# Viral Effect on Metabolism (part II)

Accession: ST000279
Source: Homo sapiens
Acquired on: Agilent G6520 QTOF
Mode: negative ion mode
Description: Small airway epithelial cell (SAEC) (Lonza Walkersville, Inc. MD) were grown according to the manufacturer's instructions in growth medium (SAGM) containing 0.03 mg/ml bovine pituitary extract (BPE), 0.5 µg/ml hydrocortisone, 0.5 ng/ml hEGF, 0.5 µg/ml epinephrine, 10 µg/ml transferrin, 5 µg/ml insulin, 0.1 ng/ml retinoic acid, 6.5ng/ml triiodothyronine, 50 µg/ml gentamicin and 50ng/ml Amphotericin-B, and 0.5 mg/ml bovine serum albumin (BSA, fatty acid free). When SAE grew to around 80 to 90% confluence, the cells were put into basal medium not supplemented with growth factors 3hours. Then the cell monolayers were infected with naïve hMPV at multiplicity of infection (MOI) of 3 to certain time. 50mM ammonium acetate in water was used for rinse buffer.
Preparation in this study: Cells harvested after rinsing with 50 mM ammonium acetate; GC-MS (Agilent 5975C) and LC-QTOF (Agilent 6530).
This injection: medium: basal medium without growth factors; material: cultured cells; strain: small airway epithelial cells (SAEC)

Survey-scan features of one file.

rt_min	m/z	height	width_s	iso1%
10.66	594.960	1.1e3	23	-
10.66	135.032	1.1e3	7	-
10.67	314.022	3.4e3	19	-
10.67	339.044	2.3e3	90	-
10.67	416.896	2.1e3	11	-
10.67	374.044	1.9e3	20	-
10.67	262.948	1.8e3	33	-
10.67	367.116	1.7e3	19	-
10.67	396.024	1.5e3	21	-
10.67	246.003	1.3e3	17	-
10.67	286.103	1.3e3	77	-
10.67	185.993	1.3e3	16	-
10.67	377.974	1.3e3	17	-
10.67	358.946	1.1e3	12	-
10.69	190.010	3.2e3	19	-
10.69	563.321	2.3e3	22	58
10.69	218.986	2.0e3	48	-
10.69	467.910	1.8e3	14	-
10.69	540.912	1.8e3	20	-
10.69	277.026	1.7e3	19	-
10.69	482.870	1.5e3	35	-
10.69	353.945	1.4e3	22	-
10.69	444.972	1.4e3	21	-
10.69	638.945	1.3e3	22	-
10.69	386.938	1.3e3	14	-
10.69	255.024	1.2e3	7	-
10.71	427.015	3.5e3	20	-
10.71	279.060	2.5e3	16	-
10.71	258.986	2.5e3	97	-
10.71	371.075	1.5e3	62	-
10.71	540.907	1.5e3	29	-
10.71	509.012	1.5e3	7	-
10.71	113.021	1.4e3	70	-
10.71	606.359	1.1e3	22	-
10.71	430.974	1.1e3	12	-
10.71	386.935	1.1e3	15	-
10.72	458.907	2.9e3	34	-
10.72	340.989	1.6e3	40	-
10.72	556.940	1.5e3	25	-
10.72	435.948	1.4e3	15	-
10.72	680.954	1.1e3	14	-
10.72	192.068	1.1e3	5	-
10.74	516.950	3.3e3	21	-
10.74	474.941	3.2e3	27	-
10.74	361.946	3.0e3	16	-
10.74	230.987	2.3e3	129	-
10.74	304.935	1.7e3	28	-
10.74	540.819	1.6e3	36	-
10.74	354.121	1.5e3	25	-
10.74	362.972	1.4e3	47	-
10.74	418.085	1.3e3	16	-
10.74	498.900	1.3e3	12	-
10.74	269.043	1.2e3	12	-
10.74	528.957	1.2e3	6	-
10.74	534.815	1.2e3	46	-
10.74	564.867	1.1e3	13	-
10.74	156.986	1.1e3	19	-
10.76	295.973	2.6e3	17	-
10.76	195.085	2.2e3	22	-
10.76	416.889	2.2e3	16	-
10.76	60.018	1.5e3	87	-
10.76	300.986	1.4e3	15	-
10.76	365.257	1.2e3	31	-
10.76	410.897	1.2e3	21	-
10.76	458.829	1.1e3	13	-
10.76	668.765	1.0e3	30	-
10.77	382.989	2.0e3	21	-
10.77	456.835	1.8e3	52	-
10.77	300.990	1.6e3	33	-
10.77	466.954	1.6e3	28	-
10.77	380.977	1.3e3	30	-
10.77	556.794	1.2e3	50	-
10.77	384.951	1.2e3	17	-
10.77	652.789	1.2e3	34	-
10.77	286.904	1.2e3	10	-
10.77	564.330	1.1e3	23	-
10.79	612.795	3.0e3	40	-
10.79	434.856	2.4e3	41	-
10.79	930.687	1.8e3	19	-
10.79	328.895	1.4e3	48	-
10.79	493.987	1.1e3	13	-
10.79	588.833	1.1e3	5	-
10.79	347.887	1.1e3	11	-
10.81	143.021	2.1e3	88	-
10.81	562.799	1.7e3	47	-
10.81	238.957	1.4e3	12	-
10.81	177.985	1.3e3	17	-
10.81	447.266	1.2e3	7	-
10.81	494.971	1.2e3	9	-
10.82	440.860	3.3e3	45	-
10.82	195.082	1.9e3	12	-
10.82	546.826	1.8e3	43	-
10.82	574.991	1.5e3	14	-
10.82	516.856	1.1e3	15	-
10.84	824.724	2.9e3	32	-
10.84	718.761	1.5e3	40	-
10.84	296.123	1.4e3	12	-
10.84	297.039	1.2e3	9	-
10.84	518.961	1.1e3	14	-
10.86	289.073	3.5e3	129	-
